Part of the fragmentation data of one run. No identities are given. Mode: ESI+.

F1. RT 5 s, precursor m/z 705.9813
602.0264 26
603.0434 7
644.0148 100
645.0090 19
685.9511 5
686.9742 5
705.9762 52

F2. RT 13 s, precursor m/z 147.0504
67.0534 4
68.9825 11
69.9869 3
70.0676 3
84.0812 100
84.9606 65
85.0834 4
86.9931 8
102.9711 8
105.0064 6
117.0429 4
123.0130 4

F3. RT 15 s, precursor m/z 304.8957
84.0818 13
98.9767 5
112.1132 8
128.0703 7
130.0862 8
132.1008 6
134.0209 7
138.0930 8
140.0004 10
140.0670 14
151.0880 6
154.0819 9
156.0333 21
156.1035 9
158.0098 6
162.0506 14
163.9684 12
169.9850 20
170.0634 7
174.0436 13
181.9793 18
184.0969 15
185.0951 9
186.0738 6
187.0572 32
191.0702 8
192.0574 7
197.1642 6
199.1438 14
203.0495 9
214.0054 12
217.0664 5
239.1895 8
243.1705 100
244.1749 33
245.1798 6

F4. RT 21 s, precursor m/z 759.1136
121.0648 31
122.0684 3
138.0910 13
622.0284 100
623.0300 17
624.0316 2

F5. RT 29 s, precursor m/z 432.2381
72.9586 7
132.1011 11
140.0380 6
153.0234 10
170.0490 13
171.0344 16
176.0586 6
188.0207 5
188.0582 39
189.0455 17
206.0677 33
207.0553 7
223.0913 5
224.0796 39
242.0908 6
301.1423 58
302.1199 12
302.1488 13
319.1540 100
320.1548 19
321.1458 7
323.1438 5
337.1633 39
338.1628 5

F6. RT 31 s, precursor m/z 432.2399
121.0651 5
142.0539 5
170.0496 14
171.0305 5
188.0589 26
189.0429 14
206.0701 32
207.0531 15
224.0822 28
242.0871 5
283.1318 5
284.1172 12
301.1428 64
302.1364 10
303.1230 4
319.1545 100
320.1543 17
321.1616 5
337.1624 33
338.1741 6

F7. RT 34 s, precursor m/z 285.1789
84.0819 6
121.0648 29
132.1038 4
135.0294 4
136.0801 7
152.0563 63
153.0435 10
154.0838 100
155.0873 3
268.1342 4

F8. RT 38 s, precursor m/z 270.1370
82.0650 10
83.0650 3
91.0556 5
93.0701 5
94.0415 4
103.0541 5
110.0357 3
110.0704 5
116.9665 3
119.0342 3
121.0640 51
122.0676 3
123.0446 4
132.0665 7
136.0632 5
137.0461 100
138.0442 10
138.0871 3
140.9176 3
153.1011 6
155.0818 3
156.0390 9
164.9970 6
183.0078 5
197.0582 5
200.9913 3
201.0227 3
216.9911 4
219.0321 7
252.1221 9
253.1296 3

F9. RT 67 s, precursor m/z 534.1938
188.0676 10
204.0341 44
210.0489 11
222.0449 40
240.0534 35
369.1109 100
370.1138 16
371.1187 5
387.1271 18
388.1234 5
391.0945 12

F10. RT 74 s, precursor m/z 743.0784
122.0579 17
188.0678 8
210.0491 29
622.0312 5
644.0120 100
645.0132 19

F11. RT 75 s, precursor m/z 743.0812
122.0580 17
210.0491 16
211.0553 4
644.0092 100
645.0066 15

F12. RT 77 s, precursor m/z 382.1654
84.9598 6
138.0222 6
156.0325 8
174.0456 8
184.0288 72
185.0336 4
186.0284 2
192.0555 3
202.0391 100
203.0418 5
204.0396 3
220.0486 28
255.1066 2
283.0964 18
301.1042 5

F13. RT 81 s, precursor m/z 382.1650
84.9605 5
138.0226 5
156.0340 9
174.0447 7
184.0282 86
185.0293 5
186.0296 2
192.0545 3
202.0385 100
203.0410 7
220.0493 26
221.0524 3
283.0973 17
301.1057 5

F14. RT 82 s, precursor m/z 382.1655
84.9602 12
138.0237 8
156.0329 19
165.1398 2
174.0453 5
184.0287 89
185.0316 6
186.0357 2
192.0543 4
202.0379 100
203.0398 4
220.0483 42
273.1143 2
283.0953 20
284.0992 2
301.1076 4

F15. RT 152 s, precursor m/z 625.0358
393.9723 2
455.9863 2
475.9927 2
477.9897 4
540.0065 11
558.0156 3
622.0286 100
623.0314 17

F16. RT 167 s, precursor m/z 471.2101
132.0654 14
133.0703 6
167.0851 5
195.0767 63
196.0744 6
200.1430 4
213.0869 4
223.0707 100
237.1187 5
294.1401 5
322.1349 8

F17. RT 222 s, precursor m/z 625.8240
86.0975 3
116.0726 3
120.0812 3
129.1021 3
136.0752 4
147.0779 2
155.0822 3
173.0926 6
173.1290 10
175.1201 2
189.0881 6
201.1221 5
230.1154 3
235.1084 3
253.0376 2
311.1738 5
351.9605 2
382.2438 3
393.9706 3
410.2387 3
415.9733 2
429.2097 3
446.2362 4
455.9920 2
456.9865 2
475.9959 3
477.9916 7
478.9951 4
509.3066 2
540.0082 10
541.0090 10
558.0175 3
622.0281 56
623.0313 100
624.0336 16

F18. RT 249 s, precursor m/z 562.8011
70.0666 14
86.0978 3
120.0822 4
127.0506 5
129.1033 3
137.0604 8
151.0401 17
155.0432 3
169.1340 5
172.0725 8
179.0695 3
183.1489 8
186.1228 6
189.0842 3
197.0951 2
199.0712 3
211.1435 4
214.1187 8
215.1393 100
216.1414 13
217.0847 6
224.0673 4
226.1176 2
241.0940 6
259.1028 3
263.1394 3
271.1384 3
313.1903 3
343.1287 3
343.1597 2
370.1382 5
371.1227 4
388.1449 3
430.1920 4
442.1956 3
469.2039 3

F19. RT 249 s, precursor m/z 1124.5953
173.0923 21
189.0871 29
211.1439 7
214.1195 7
215.1395 88
216.1423 7
230.1129 8
370.1343 9
388.1443 7
424.2541 8
425.2746 69
426.2776 16
430.1927 9
470.1946 7
487.2121 12
488.2166 8
524.3414 8
584.2314 10
601.2558 16
602.2559 10
638.3866 8
655.3144 11
665.2953 7
666.2730 17
672.3297 14
682.3107 12
683.2978 59
684.3026 26
685.3048 8
700.3273 100
701.3273 32
702.3298 8
797.3698 8
910.4626 44
911.4602 19
1124.5919 87

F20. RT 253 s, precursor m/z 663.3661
70.0671 11
86.0971 25
132.0983 10
136.0731 15
140.0719 21
143.0823 13
167.0811 21
173.0913 12
181.0481 13
185.0925 45
187.1088 25
204.0653 23
206.0788 12
221.1289 38
231.1708 25
249.1221 13
263.1364 19
266.1492 33
267.1514 12
284.1601 43
285.1263 20
302.1503 45
303.1360 44
313.1186 37
345.1445 14
415.1558 16
415.2557 100
416.2549 24
474.1661 62
475.1758 55
476.1836 19
506.1929 18
615.2441 83
616.2510 18
622.0265 14
647.2670 15

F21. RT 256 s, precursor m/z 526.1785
120.0824 2
196.9424 4
214.9527 3
229.1523 3
351.1682 2
369.1688 5
387.1845 10
405.1959 10
406.2020 2
423.2078 6
443.1388 2
467.1513 3
468.1487 2
485.1506 57
486.1535 16
487.1554 6
503.1626 100
504.1640 23
505.1631 8
521.1741 7
522.1829 4

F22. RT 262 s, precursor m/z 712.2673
70.0643 2
86.0972 1
116.0716 2
120.0801 3
129.1040 2
136.0799 2
148.0009 2
173.0930 2
189.0871 2
201.1203 1
229.1564 1
409.2339 6
498.2104 1
498.2484 1
532.2075 3
534.2477 12
535.2516 3
536.2421 2
550.1575 3
550.2158 56
551.1694 2
551.2196 16
552.2169 6
554.2148 1
568.2234 7
569.2278 2
570.2192 2
696.2947 1
697.3129 1
712.2672 100

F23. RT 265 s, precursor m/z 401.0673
81.0704 2
84.0827 2
85.0301 3
95.0864 2
121.1018 4
137.0232 3
161.1324 3
163.1497 3
179.1425 3
199.0730 4
223.1669 3
227.0726 2
255.0650 100
256.0688 18
274.0386 34
275.0453 3
283.0433 21
293.0133 28
311.0247 29
312.0268 6
329.0344 37
330.0357 6
357.0319 2

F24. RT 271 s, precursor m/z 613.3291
120.0824 3
126.0174 2
136.0797 2
159.1149 2
215.1391 2
227.1816 3
229.1585 2
267.1731 2
284.1977 2
285.1977 2
303.0826 2
313.1591 2
319.2391 2
321.1622 3
325.1508 5
337.2509 6
365.1480 40
366.1493 10
367.1581 2
398.1498 2
413.2989 2
462.2656 9
463.2659 2
464.2711 2
470.3075 4
480.2751 4
484.2431 2
488.3185 21
489.3128 4
490.2335 5
491.2358 3
536.2321 3
570.2336 7
595.3109 2
611.2814 2
613.3297 100

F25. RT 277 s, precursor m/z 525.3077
86.0976 37
120.0801 78
121.0879 7
131.0829 5
135.0801 6
143.1167 20
165.0938 8
166.0880 8
171.1147 15
183.1490 5
185.1657 8
199.1812 9
211.0589 5
219.1493 100
220.1520 18
227.1026 6
227.1763 5
245.1826 10
247.1453 43
248.1457 16
271.2021 5
279.1723 24
284.1949 23
361.2326 5
397.2618 5
469.1539 7
487.1687 5
505.1647 5
522.3218 7

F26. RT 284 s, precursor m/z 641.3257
147.0836 3
155.0786 3
173.1341 3
206.0781 3
215.1403 3
257.1200 3
447.2328 4
498.2949 3
516.3130 11
517.3199 5
518.3135 3
602.0192 3
622.0333 4
623.3242 4
624.3240 4
639.3670 3
641.3270 100

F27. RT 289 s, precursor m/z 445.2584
165.0914 7
271.0607 32
309.0069 11
327.0160 8
345.0267 8
363.0393 9
364.0067 6
430.2655 5
442.2685 6
443.2061 5
445.2547 100

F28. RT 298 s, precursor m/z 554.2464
126.0242 2
148.0013 3
187.1530 2
337.2521 4
463.2391 2
500.2072 2
502.2352 2
502.2586 2
518.2225 5
536.2372 16
537.2341 6
538.2175 2
538.2487 2
551.3583 2
552.3533 2
554.2462 100

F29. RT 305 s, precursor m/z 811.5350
243.1390 2
305.2282 7
323.2367 20
324.2413 5
333.2212 5
341.2463 3
351.2325 55
352.2368 15
353.2469 11
354.2486 3
355.2627 10
369.2431 64
370.2464 17
371.2564 13
372.2583 2
373.2739 19
374.2791 3
387.2534 100
388.2566 28
389.2663 14
390.2705 2
405.2632 38
406.2667 9
407.2749 4

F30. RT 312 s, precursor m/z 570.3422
126.0224 6
145.1027 5
147.1160 5
199.1488 8
213.1628 9
241.1951 5
251.1803 6
253.1963 5
319.2404 11
337.2518 9
355.2629 100
356.2654 27
373.2740 16
374.2757 7
375.2735 5
393.2067 7
393.2805 5
411.2189 18
412.2254 6
429.2344 10
447.2395 5
491.1740 6
500.2799 15
501.2892 8
509.1897 8
516.3103 23
517.3207 9
518.2935 13
520.3055 6
527.1957 30
528.1995 12
534.3238 7
545.2085 20
546.2165 6
550.3265 4
570.3459 5

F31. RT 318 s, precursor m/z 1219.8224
245.1538 2
271.1696 6
335.2372 16
336.2406 4
353.2480 83
354.2511 22
355.2546 3
371.2585 43
372.2617 11
389.2690 100
390.2725 26
391.2751 4
407.2792 8
408.2824 2
795.5408 7
796.5441 3
813.5507 32
814.5543 17
815.5577 5

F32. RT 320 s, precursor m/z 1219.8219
245.1537 2
271.1692 5
335.2375 12
336.2400 3
353.2477 76
354.2513 19
355.2547 3
371.2585 43
372.2616 10
389.2688 100
390.2722 26
391.2755 4
407.2791 72
408.2829 20
409.2862 3
795.5382 4
796.5450 2
813.5503 22
814.5535 12
815.5568 3

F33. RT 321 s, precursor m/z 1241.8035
395.2548 3
407.2808 4
408.2815 3
427.2453 5
429.2617 100
430.2654 26
431.2681 4
447.2732 5
835.5331 16
836.5366 7
837.5355 2

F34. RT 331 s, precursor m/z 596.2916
165.0872 2
285.1221 2
299.1382 5
516.2043 4
534.2196 4
535.2173 3
538.2513 3
576.2703 3
578.2847 6
579.2813 2
593.3615 3
594.2781 21
596.2928 100

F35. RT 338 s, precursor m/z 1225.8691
355.2639 58
356.2673 15
373.2743 100
374.2778 27
375.2809 4
391.2842 7
781.5624 2
799.5715 7
800.5755 4
817.5826 24
818.5855 12
819.5887 4

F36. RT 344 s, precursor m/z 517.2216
142.9384 100
180.1005 5
251.1777 3
393.2168 6
395.2270 5
397.2753 7
398.2750 6
411.2194 26
412.2274 5
413.2403 16
419.2500 5
429.2293 27
430.2333 11
431.2477 29
447.2416 25
448.2418 10
449.2555 18
465.2607 15
467.2637 25
468.2725 6
482.3361 4
482.3701 4
514.3600 16
517.2269 5

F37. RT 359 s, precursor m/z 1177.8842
339.2675 6
357.2790 100
358.2823 26
359.2853 3
373.2732 3
375.2887 25
376.2926 6
391.2838 3

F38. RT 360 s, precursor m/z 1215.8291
437.2646 3
805.5306 4
806.5349 2
819.5071 3
820.5116 3
821.5228 9
822.5281 5
823.5389 100
824.5427 52
825.5446 15
826.5508 3
827.5367 2
841.5473 2
1215.8323 3

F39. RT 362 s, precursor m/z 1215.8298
413.2648 4
414.2715 2
435.2496 68
436.2514 16
437.2499 4
465.2563 2
632.3475 2
819.5092 84
820.5108 95
821.5186 100
822.5256 44
823.5178 19
824.5075 7
825.5240 56
826.5299 27
827.5323 8
828.5344 2
837.5156 5
838.5221 4
839.5231 2
1212.8035 2

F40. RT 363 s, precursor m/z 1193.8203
413.2669 100
414.2703 26
415.2731 4
431.2766 3
605.3959 5
605.8978 4
803.5432 14
804.5467 8
805.5486 2

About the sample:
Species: Acinonyx jubatus
Mass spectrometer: maXis
Preparation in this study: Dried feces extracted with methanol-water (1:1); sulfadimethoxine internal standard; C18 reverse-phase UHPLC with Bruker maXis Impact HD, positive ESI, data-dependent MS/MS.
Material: feces
Method: C18 positive ESI maXis
Health: healthy
Project: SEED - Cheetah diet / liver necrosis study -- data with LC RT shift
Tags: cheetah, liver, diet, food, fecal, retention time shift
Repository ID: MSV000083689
